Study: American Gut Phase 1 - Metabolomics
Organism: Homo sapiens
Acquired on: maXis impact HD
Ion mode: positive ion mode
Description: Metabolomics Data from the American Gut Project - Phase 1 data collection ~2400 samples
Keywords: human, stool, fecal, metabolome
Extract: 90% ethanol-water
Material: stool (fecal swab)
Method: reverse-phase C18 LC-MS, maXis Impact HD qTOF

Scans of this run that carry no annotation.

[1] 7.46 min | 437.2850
98.985  100
437.279  42
89.061  12
396.910  9
283.257  8
230.077  8
434.778  6
166.093  6
217.207  6
377.271  6

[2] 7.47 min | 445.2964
445.296  100
89.060  11
188.105  6
199.131  6
124.085  5
443.334  4
102.069  4
177.109  4
166.094  4
164.056  3

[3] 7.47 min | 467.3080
467.314  100
333.196  16
133.085  11
89.055  10
351.194  10
363.718  9
404.331  8
269.212  8
267.137  8
166.086  8

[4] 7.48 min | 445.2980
445.296  100
177.114  15
443.336  10
89.058  9
429.290  9
443.298  7
414.268  7
155.101  6
172.072  6
183.175  5

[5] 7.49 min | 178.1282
178.125  100
119.050  24
161.964  9
136.085  6
160.099  6
138.109  5

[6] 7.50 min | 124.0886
124.087  100
107.061  3
106.068  3
83.057  2
79.056  1

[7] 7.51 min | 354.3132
331.303  100
117.075  22
75.026  20
354.315  19
349.332  17
99.063  15
313.293  14
145.104  14
295.273  12
332.306  12

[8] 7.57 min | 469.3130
469.313  100
467.812  3
411.304  3
402.789  3
309.271  3
89.057  2
451.210  2
144.076  2
145.103  2
235.946  2

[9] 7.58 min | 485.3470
485.345  100
427.343  12
84.090  9
214.003  8
131.085  7
430.866  7
192.977  7
313.272  6
112.075  6
201.114  6

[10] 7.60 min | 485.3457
485.341  100
81.972  9
199.122  8
263.089  8
372.300  7
483.299  7
80.056  6
466.297  6
482.287  6
215.119  5

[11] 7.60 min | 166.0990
166.099  100
124.087  63
125.068  10
125.088  10
84.046  8
110.056  7
83.060  6
148.079  5

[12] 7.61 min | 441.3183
441.322  100
423.202  12
242.961  11
191.812  10
388.811  9
242.208  8
240.133  7
297.175  6
400.368  6
87.042  6

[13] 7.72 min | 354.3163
331.302  100
354.319  31
75.029  25
332.305  18
313.293  16
314.293  16
101.041  14
95.016  14
97.014  14
215.179  14

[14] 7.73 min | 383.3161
383.313  100
338.341  69
339.346  10
240.235  8
381.329  7
303.310  6
321.320  5
144.903  5
97.103  5
125.130  5

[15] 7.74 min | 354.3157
331.305  100
354.320  70
313.292  29
147.087  24
331.274  18
332.302  18
111.118  15
85.047  15
113.077  15
157.114  15

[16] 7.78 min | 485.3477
485.346  100
109.108  13
423.217  8
284.260  7
348.195  7
147.049  7
293.126  7
423.323  7
466.397  7
483.336  7

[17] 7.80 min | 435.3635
98.985  100
433.306  11
267.173  10
103.054  10
197.014  8
138.095  7
210.022  5
116.994  5
351.331  5
97.066  5

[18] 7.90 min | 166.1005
124.088  100
166.099  69
125.070  11
125.089  5
96.084  4
123.081  4
148.088  3
138.064  3
139.096  3
150.064  3

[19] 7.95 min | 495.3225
495.325  100
311.291  21
312.311  11
98.985  10
133.087  9
227.109  4
312.270  4
435.369  4
480.272  4
95.088  4

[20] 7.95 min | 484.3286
311.301  100
89.059  78
165.088  61
481.250  56
95.086  54
482.381  54
336.327  53
379.292  49
481.279  49
467.903  47

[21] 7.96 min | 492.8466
311.299  100
98.986  63
435.360  39
312.300  37
89.062  29
361.163  29
473.388  23
490.227  23
199.120  22
319.135  21

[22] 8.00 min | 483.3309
483.332  100
124.089  10
151.077  9
133.084  8
109.099  8
155.144  8
480.397  8
359.132  7
312.299  7
464.406  7

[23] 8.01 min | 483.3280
483.332  100
197.012  9
449.216  9
481.258  9
311.132  8
481.345  8
378.382  8
87.046  7
175.131  6
415.095  6

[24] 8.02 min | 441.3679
441.365  100
203.179  13
87.050  12
203.124  10
395.467  10
185.134  10
109.102  9
343.102  8
302.810  8
97.065  7

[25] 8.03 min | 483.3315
483.327  100
481.265  19
188.873  15
361.098  14
357.120  12
450.168  11
266.279  11
140.965  10
368.829  10
87.045  9

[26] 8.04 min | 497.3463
497.344  100
494.565  8
136.049  6
311.841  5
436.361  5
171.148  5
476.390  5
122.022  4
495.594  4
199.074  4

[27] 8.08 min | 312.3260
312.329  100
270.282  3
252.115  3
88.078  3
239.093  3
310.151  3
310.308  2

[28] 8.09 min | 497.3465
497.349  100
494.566  7
439.351  5
494.356  4
495.313  4
85.101  4
495.564  4
311.298  3
483.342  3
282.829  3

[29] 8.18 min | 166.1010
124.088  100
166.097  92
125.965  5
123.087  4
125.092  4
124.165  3

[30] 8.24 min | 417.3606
311.296  100
415.336  25
312.303  18
119.086  17
233.159  11
150.060  10
120.091  8
151.094  8
115.057  7
415.182  7

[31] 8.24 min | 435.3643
98.985  100
311.300  18
312.297  4
333.208  4
229.999  3
100.988  3
198.990  2
85.096  2
265.073  2
196.978  2

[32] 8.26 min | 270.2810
270.281  100
252.270  17
231.123  8
226.141  7
116.111  7
230.245  6
230.143  6
83.088  5
95.050  5
189.091  5

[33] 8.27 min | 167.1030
124.087  100
149.088  9
125.085  9
152.022  9
138.069  8
125.067  8
84.053  8
150.100  7
150.055  6
85.038  6

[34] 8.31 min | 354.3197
331.304  100
354.316  55
313.296  51
75.026  19
135.089  19
352.348  18
271.136  15
349.325  15
147.082  13
332.315  11

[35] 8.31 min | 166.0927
124.088  100
125.087  15
148.083  13
84.044  8
82.064  4
120.081  4
123.086  4
143.967  4
125.065  4

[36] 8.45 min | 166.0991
166.097  100
124.087  76
125.079  9
148.074  8
149.095  4
127.048  4
84.043  4
123.056  4
150.066  3

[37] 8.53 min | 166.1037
124.087  100
84.043  14
125.067  10
150.068  5
124.060  5

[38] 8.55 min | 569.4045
569.407  100
566.574  19
283.284  18
493.272  14
566.281  11
157.126  9
117.049  9
566.390  8
211.047  8
130.057  8

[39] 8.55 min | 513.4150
513.412  100
117.093  13
446.710  9
511.444  9
494.360  8
87.045  7
122.049  7
155.086  7
149.052  7
178.953  6

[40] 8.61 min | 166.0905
124.088  100
125.086  15
83.059  5
85.040  4
84.047  4
126.074  3
108.041  3
124.051  3

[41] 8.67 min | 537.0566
282.281  100
117.091  58
281.294  17
233.171  15
281.057  15
299.067  15
175.134  13
240.879  13
285.003  13
186.126  12

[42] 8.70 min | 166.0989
166.097  100
124.087  74
125.090  12
84.046  11
148.090  5
139.096  4
150.056  4
110.143  3
125.069  3
149.072  3

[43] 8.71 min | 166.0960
166.097  100
124.088  84
125.088  12
125.071  4
83.062  4
109.086  4
139.095  3
108.065  3
148.078  3
149.073  3

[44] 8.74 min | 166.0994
124.087  100
166.099  85
84.043  9
148.087  7
125.091  7
125.072  4
85.041  4
83.062  4
150.060  3

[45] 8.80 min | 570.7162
570.719  100
568.569  27
211.047  20
568.449  14
273.190  13
429.271  13
267.181  12
283.280  12
111.046  12
152.009  12

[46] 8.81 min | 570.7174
570.725  100
300.289  14
567.391  13
523.385  12
568.412  12
184.891  12
211.043  12
568.571  12
269.174  11
305.229  11

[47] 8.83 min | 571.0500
571.054  100
568.579  27
117.089  16
233.171  11
175.134  10
438.277  10
351.224  8
567.405  8
77.062  8
103.078  8

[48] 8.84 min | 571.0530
571.055  100
568.572  14
117.099  11
535.779  6
201.083  6
81.033  6
267.845  6
123.120  6
200.104  6
309.227  6

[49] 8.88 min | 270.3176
270.316  100
163.046  7
110.105  6
251.241  5
113.941  5
192.137  5
172.054  5
200.108  4
253.220  4
169.081  4

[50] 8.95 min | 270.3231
212.168  100
227.223  83
85.104  64
145.101  59
186.223  59
215.099  59
227.254  59
229.133  50
268.067  50
191.179  40

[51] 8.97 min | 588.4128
585.465  100
87.044  99
81.030  93
586.042  83
558.015  76
186.128  73
117.092  46
413.975  40
475.990  40
586.462  40

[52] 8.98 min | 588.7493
558.025  100
586.058  95
117.095  83
559.017  60
310.312  52
186.123  49
244.166  48
175.138  45
526.794  45
233.181  40

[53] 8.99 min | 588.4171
558.023  100
586.046  72
81.032  64
175.133  61
580.551  59
586.591  50
361.120  47
475.170  44
585.506  40
115.083  39

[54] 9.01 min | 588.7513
586.046  100
175.132  99
117.092  90
215.146  70
371.236  55
87.045  52
250.856  49
533.102  45
226.979  41
558.011  41

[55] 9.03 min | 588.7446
586.049  100
117.092  69
558.015  36
546.204  23
135.079  20
541.907  20
191.104  19
215.150  19
331.950  19
245.170  18

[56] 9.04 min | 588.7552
586.048  100
117.092  85
175.131  84
558.021  57
247.828  47
503.320  47
301.083  44
559.026  43
166.066  41
248.164  41

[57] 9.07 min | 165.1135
124.087  100
165.115  62
125.098  5
147.090  4
149.085  3

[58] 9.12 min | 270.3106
270.314  100
194.137  7
149.082  5
172.084  5
230.155  5
226.107  4

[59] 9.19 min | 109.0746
109.076  100
98.015  3

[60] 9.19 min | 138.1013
138.102  100
97.076  7
95.023  7
120.054  7

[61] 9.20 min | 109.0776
109.077  100
82.660  9

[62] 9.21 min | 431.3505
98.985  100
431.356  54
165.056  27
167.071  16
138.069  12
429.327  12
429.285  10
276.976  9
151.080  9
262.101  8

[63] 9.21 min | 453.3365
453.331  100
187.038  65
284.810  15
188.043  13
451.237  11
193.173  9
451.144  8
152.013  7
264.253  6
434.013  5

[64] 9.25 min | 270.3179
270.317  100
230.135  15
85.102  12
149.077  8
127.155  7
199.123  6
156.017  6
229.142  5
114.101  5
214.099  5

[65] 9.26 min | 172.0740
130.062  100
157.071  6
156.083  5
144.102  5
126.092  5
131.067  4
155.107  4
113.070  4

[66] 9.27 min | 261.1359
133.100  100
160.053  76
221.102  73
244.131  73
220.056  65
233.137  65

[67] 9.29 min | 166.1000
166.099  100
124.087  91
125.073  7
125.087  7
84.043  3
148.089  2

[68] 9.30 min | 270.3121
172.085  100
194.200  90
173.093  77
229.103  72
230.138  64
189.120  62
268.221  56
111.112  54
149.064  54
156.008  49

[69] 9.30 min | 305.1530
91.054  100
199.127  46
104.010  42
138.909  39
231.059  39
303.156  36
286.091  33
290.098  32
181.101  29
243.196  29

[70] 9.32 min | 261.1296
261.131  100
243.157  9
243.109  8
90.976  7
201.111  5
151.115  5
161.097  5

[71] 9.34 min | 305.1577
305.160  100
303.140  13
212.243  9
91.057  5
222.084  5
262.829  5
279.143  5
226.136  5
303.227  4
115.077  4

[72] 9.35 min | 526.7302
190.902  100
191.909  17
523.596  12
524.327  11
359.174  10
463.272  10
525.224  10
524.845  10
387.301  8
192.906  8

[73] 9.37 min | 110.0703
110.071  100
97.008  6
93.043  6
83.062  5
87.006  4

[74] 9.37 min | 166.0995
124.088  100
166.098  98
148.089  6
150.069  5
125.072  5
84.043  3
85.039  3
149.091  2

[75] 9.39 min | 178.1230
178.124  100
119.051  21
107.075  9
122.100  9
150.114  6
117.974  6
137.094  5
161.108  5

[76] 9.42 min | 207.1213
207.124  100
165.115  48
166.099  27
148.087  18
150.067  13
149.092  8
167.106  8
124.087  7
120.086  5
147.050  4

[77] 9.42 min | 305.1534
212.234  100
151.013  84
303.144  76
190.022  73
213.246  69
171.099  67
162.093  63
169.131  61
91.054  55
165.018  55

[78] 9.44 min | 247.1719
124.087  100
125.090  13
165.114  9
189.113  6
204.983  6
108.936  6
230.088  5
208.097  5
148.086  5
130.024  4

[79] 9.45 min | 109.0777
109.076  100
108.080  12
108.057  7
108.905  3

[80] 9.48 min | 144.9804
121.968  100
144.982  42
131.961  23
104.045  20
87.019  19
85.041  16
133.962  10
103.052  6
116.977  6
122.968  5

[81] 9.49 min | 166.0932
124.088  100
148.087  9
83.062  6
125.090  6
125.072  4
123.981  3
109.081  2
85.042  2

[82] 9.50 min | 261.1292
261.132  100
199.061  7
104.046  5
133.066  5
218.087  5
245.155  5
238.002  4
258.964  4

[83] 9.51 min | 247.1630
124.087  100
247.167  13
206.142  11
148.085  9
125.089  6
90.983  4
125.064  3
187.121  2
245.130  2

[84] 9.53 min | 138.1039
138.103  100
81.075  10
136.084  6
97.077  6
98.074  5

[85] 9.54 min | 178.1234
178.126  100
119.050  10
96.040  8
132.078  5
91.051  5
160.055  4
151.122  4

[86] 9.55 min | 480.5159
480.519  100
256.262  8
311.137  8
124.936  8
173.121  7
217.086  7
228.237  6
264.850  6
137.131  6
90.975  5

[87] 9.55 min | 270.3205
211.124  100
177.822  90
230.139  86
255.114  83
143.086  79
228.966  79
80.949  55

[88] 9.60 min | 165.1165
124.087  100
148.089  14
83.061  13
84.042  8
81.042  7
125.083  6
123.085  4
124.932  3
107.004  3
107.061  3

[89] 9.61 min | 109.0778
109.076  100
82.064  4

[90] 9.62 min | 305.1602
305.157  100
303.142  17
148.013  9
113.059  7
227.970  6
184.890  6
303.199  6
91.060  5
80.949  5
215.148  5

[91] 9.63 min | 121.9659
121.967  100
122.067  91
122.096  79
121.080  32

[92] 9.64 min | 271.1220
271.120  100
148.090  49
184.888  42
230.148  27
123.053  27
213.109  25
204.985  24
189.059  23
229.147  21
156.017  19

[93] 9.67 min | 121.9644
121.966  100
103.872  62
98.946  55
95.062  50
80.051  48

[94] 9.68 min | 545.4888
545.491  100
543.398  16
375.960  12
543.331  12
479.320  11
173.075  11
232.077  11
113.092  10
484.931  9
527.534  9

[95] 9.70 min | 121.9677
121.968  100
103.956  22
106.062  18
97.039  16
107.059  15

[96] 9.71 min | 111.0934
111.092  100
97.011  8

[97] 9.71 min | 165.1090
124.088  100
125.074  8
148.087  7
125.092  6
147.094  6
122.071  4
123.065  3
121.090  3
149.082  3
150.061  3

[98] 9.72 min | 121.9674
121.967  100
83.063  38
82.062  22
95.057  21
100.948  18

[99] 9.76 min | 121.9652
121.966  100
81.112  26
103.992  11

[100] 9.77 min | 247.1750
124.087  100
125.091  18
148.087  9
189.112  7
206.136  4
107.970  4
107.057  4
88.043  3
204.143  3
165.083  3
